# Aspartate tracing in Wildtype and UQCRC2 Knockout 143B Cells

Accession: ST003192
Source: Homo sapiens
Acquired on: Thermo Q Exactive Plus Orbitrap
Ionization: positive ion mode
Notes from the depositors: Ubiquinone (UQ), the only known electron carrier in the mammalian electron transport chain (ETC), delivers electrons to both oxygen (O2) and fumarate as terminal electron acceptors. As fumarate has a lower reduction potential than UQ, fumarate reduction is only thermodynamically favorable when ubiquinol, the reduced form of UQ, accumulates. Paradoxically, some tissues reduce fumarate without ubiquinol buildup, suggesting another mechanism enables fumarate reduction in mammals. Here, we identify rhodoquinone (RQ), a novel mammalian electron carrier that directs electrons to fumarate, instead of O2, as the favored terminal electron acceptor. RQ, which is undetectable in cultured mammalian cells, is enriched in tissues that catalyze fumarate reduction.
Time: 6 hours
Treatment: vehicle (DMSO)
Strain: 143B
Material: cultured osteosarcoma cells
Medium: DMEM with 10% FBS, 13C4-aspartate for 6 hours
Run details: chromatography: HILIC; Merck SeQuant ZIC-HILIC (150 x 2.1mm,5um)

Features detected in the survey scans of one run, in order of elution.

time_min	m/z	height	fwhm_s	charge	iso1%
1.43	593.442	9.9e4	7	-	-
1.43	814.559	8.2e4	7	-	-
1.43	637.468	8.1e4	16	-	-
1.43	615.455	7.5e4	9	-	-
1.43	864.571	6.5e4	6	-	-
1.43	202.107	5.1e4	23	-	-
1.46	89.842	2.4e5	7	-	-
1.46	740.521	2.3e5	13	1	49
1.46	86.951	2.1e5	6	-	-
1.46	84.619	2.1e5	23	-	-
1.46	300.199	1.9e5	9	-	-
1.46	778.573	1.9e5	23	1	54
1.46	882.599	1.8e5	9	1	56
1.46	90.066	1.5e5	6	-	-
1.46	728.522	1.4e5	12	-	-
1.46	884.613	1.3e5	11	1	58
1.46	790.536	1.2e5	6	-	-
1.46	852.552	9.0e4	6	-	-
1.46	738.542	8.3e4	10	-	-
1.46	774.540	7.1e4	6	-	-
1.48	778.537	2.5e5	10	1	52
1.48	776.554	1.9e5	12	1	58
1.48	764.558	1.6e5	10	-	-
1.48	692.522	1.3e5	19	-	-
1.48	716.522	1.3e5	13	-	-
1.48	742.536	1.2e5	14	-	-
1.48	87.063	1.2e5	13	-	-
1.48	92.509	1.1e5	9	-	-
1.48	78.174	1.1e5	6	-	-
1.48	818.568	9.4e4	9	-	-
1.48	89.730	9.0e4	7	-	-
1.51	860.615	2.7e5	14	1	54
1.51	678.506	2.6e5	14	1	33
1.51	742.573	2.4e5	19	1	45
1.51	84.508	2.3e5	10	-	-
1.51	87.176	2.0e5	17	-	-
1.51	690.541	1.9e5	19	-	-
1.51	87.511	1.8e5	7	-	-
1.51	822.598	1.5e5	16	1	58
1.51	78.504	1.4e5	7	-	-
1.51	89.954	1.2e5	13	-	-
1.51	816.587	9.9e4	13	1	66
1.51	92.733	7.9e4	13	-	-
1.51	90.177	7.6e4	6	-	-
1.53	820.583	1.7e5	16	1	57
1.53	81.506	1.7e5	17	-	-
1.53	84.396	1.5e5	16	-	-
1.53	664.527	1.4e5	14	-	-
1.53	85.398	1.1e5	19	-	-
1.53	322.193	8.5e4	20	-	-
1.53	806.601	8.0e4	13	-	-
1.55	862.630	2.7e5	22	1	57
1.55	798.597	2.1e5	20	1	58
1.55	780.589	2.0e5	22	-	-
1.55	125.000	1.1e5	24	-	-
1.55	87.287	9.4e4	14	-	-
1.55	585.374	9.4e4	14	-	-
1.55	888.644	8.4e4	16	-	-
1.58	243.684	2.0e5	27	-	-
1.58	90.066	1.8e5	7	-	-
1.58	82.956	1.7e5	9	-	-
1.58	758.601	1.2e5	27	-	-
1.58	691.546	1.1e5	16	-	-
1.58	824.613	1.1e5	19	1	64
1.58	90.178	8.5e4	10	-	-
1.58	88.289	8.5e4	13	-	-
1.60	449.348	2.7e5	29	1	35
1.60	87.511	2.3e5	16	-	-
1.60	675.543	2.1e5	22	-	-
1.60	78.175	1.6e5	17	-	-
1.60	348.201	1.3e5	26	-	-
1.60	689.559	1.3e5	22	-	-
1.60	82.952	9.4e4	14	-	-
1.60	358.368	9.0e4	32	-	-
1.60	890.661	8.8e4	19	-	-
1.60	761.516	7.6e4	16	-	-
1.60	848.651	7.0e4	23	-	-
1.60	485.358	6.9e4	14	-	-
1.60	78.286	6.7e4	13	-	-
1.60	88.513	6.4e4	17	-	-
1.60	79.841	6.2e4	14	-	-
1.63	864.646	2.8e5	26	1	57
1.63	782.602	1.5e5	20	1	69
1.63	84.732	1.3e5	20	-	-
1.63	190.144	1.1e5	19	-	-
1.63	886.629	8.3e4	14	-	-
1.63	82.732	6.4e4	13	-	-
1.65	732.588	2.5e5	26	1	53
1.65	81.618	2.1e5	22	-	-
1.65	825.654	1.4e5	29	-	-
1.65	730.572	1.3e5	20	-	-
1.65	731.605	1.2e5	26	-	-
1.65	287.149	1.0e5	16	-	-
1.65	79.042	9.1e4	54	-	-
1.65	791.624	8.6e4	27	-	-
1.65	83.067	8.5e4	26	-	-
1.65	81.730	8.4e4	20	-	-
1.65	505.411	8.4e4	16	-	-
1.65	80.065	5.8e4	14	-	-
1.67	416.227	2.7e5	16	1	30
1.67	82.956	2.0e5	6	-	-
1.67	87.623	1.1e5	30	-	-
1.67	760.220	8.0e4	13	-	-
1.67	508.376	7.6e4	20	-	-
1.67	152.071	5.8e4	12	-	-
1.67	87.735	5.4e4	17	-	-
1.70	801.619	1.6e5	19	1	46
1.70	343.199	1.3e5	14	-	-
1.70	523.359	8.3e4	29	-	-
1.70	279.232	6.5e4	13	-	-
1.70	841.648	5.9e4	20	-	-
1.72	212.091	1.3e5	17	-	-
1.72	785.649	1.2e5	30	-	-
1.72	850.666	8.0e4	29	-	-
1.72	359.164	7.4e4	10	-	-
1.72	130.155	6.6e4	17	-	-
1.72	717.590	5.3e4	12	-	-
1.72	223.169	4.5e4	22	-	-
1.75	776.607	1.3e5	29	-	-
1.75	764.599	1.1e5	27	-	-
1.75	139.112	8.9e4	42	-	-
1.75	734.601	8.4e4	29	-	-
1.75	544.340	6.6e4	30	-	-
1.77	811.665	2.5e5	38	1	64
1.77	197.165	1.1e5	38	-	-
1.77	267.195	7.8e4	13	-	-
1.77	188.107	6.6e4	212	-	-
1.79	332.207	1.7e5	23	-	-
1.79	121.101	1.4e5	23	-	-
1.79	288.253	1.2e5	20	-	-
1.79	367.132	8.2e4	9	-	-
1.82	544.457	8.8e4	145	-	-
1.82	99.044	8.3e4	10	-	-
1.82	482.360	8.3e4	28	-	-
1.82	404.206	6.4e4	10	-	-
1.82	161.132	6.3e4	45	-	-
1.84	522.355	2.7e5	32	-	-
1.84	109.101	1.7e5	29	-	-
1.84	195.138	1.3e5	17	-	-
1.84	139.075	8.4e4	33	-	-
1.84	181.122	8.4e4	26	-	-
1.84	842.661	7.8e4	29	-	-
1.84	125.096	6.6e4	26	-	-
1.84	426.270	6.5e4	10	-	-
1.87	97.065	1.9e5	29	-	-
1.87	272.131	1.7e5	10	-	-
1.87	137.096	1.0e5	25	-	-
1.87	139.135	9.8e4	9	-	-
1.87	107.086	9.8e4	33	-	-
1.87	115.076	9.5e4	32	-	-
1.87	219.123	8.8e4	10	-	-
1.87	193.159	8.4e4	32	-	-
1.87	109.065	7.3e4	36	-	-
1.87	271.178	7.1e4	14	-	-
1.87	165.091	6.4e4	14	-	-
1.87	211.169	6.0e4	17	-	-
1.87	302.196	5.6e4	10	-	-
1.87	817.647	5.1e4	16	-	-
1.89	251.185	1.1e5	16	-	-
1.89	167.107	8.5e4	60	-	-
1.89	799.669	7.1e4	35	-	-
1.89	177.127	6.8e4	30	-	-
1.89	151.112	6.0e4	22	-	-
1.89	175.097	5.2e4	12	-	-
1.91	95.086	1.7e5	39	-	-
1.91	749.621	1.7e5	39	-	-
1.91	410.275	1.4e5	15	-	-
1.91	422.274	8.9e4	14	-	-
1.91	221.074	6.2e4	9	-	-
1.91	215.128	4.1e4	12	-	-
1.94	364.233	1.5e5	12	-	-
1.94	434.210	1.3e5	9	-	-
1.94	476.306	1.3e5	19	-	-
1.94	422.174	1.2e5	7	-	-
1.94	273.091	1.2e5	23	-	-
1.94	169.086	1.2e5	26	-	-
1.94	230.248	1.2e5	20	-	-
1.94	300.289	1.1e5	39	-	-
1.94	111.081	8.9e4	29	-	-
1.96	432.280	1.9e5	15	-	-
1.96	155.107	1.0e5	33	-	-
1.96	306.191	9.0e4	10	-	-
1.96	816.700	8.6e4	54	-	-
1.96	290.269	8.4e4	17	-	-
1.96	520.333	7.8e4	16	-	-
1.96	216.196	7.6e4	9	-	-
1.96	214.180	6.5e4	26	-	-
1.96	307.111	6.5e4	6	-	-
1.99	360.169	2.2e5	10	-	-
1.99	177.067	1.7e5	9	-	-
1.99	787.664	1.3e5	35	1	47
1.99	129.139	9.1e4	33	-	-
1.99	123.117	8.8e4	45	-	-
1.99	183.101	8.7e4	39	-	-
1.99	203.121	7.6e4	61	-	-
1.99	209.154	7.0e4	29	-	-
1.99	318.191	6.2e4	13	-	-
1.99	115.123	5.8e4	19	-	-
2.01	309.126	2.8e5	10	-	-
2.01	180.102	2.6e5	13	-	-
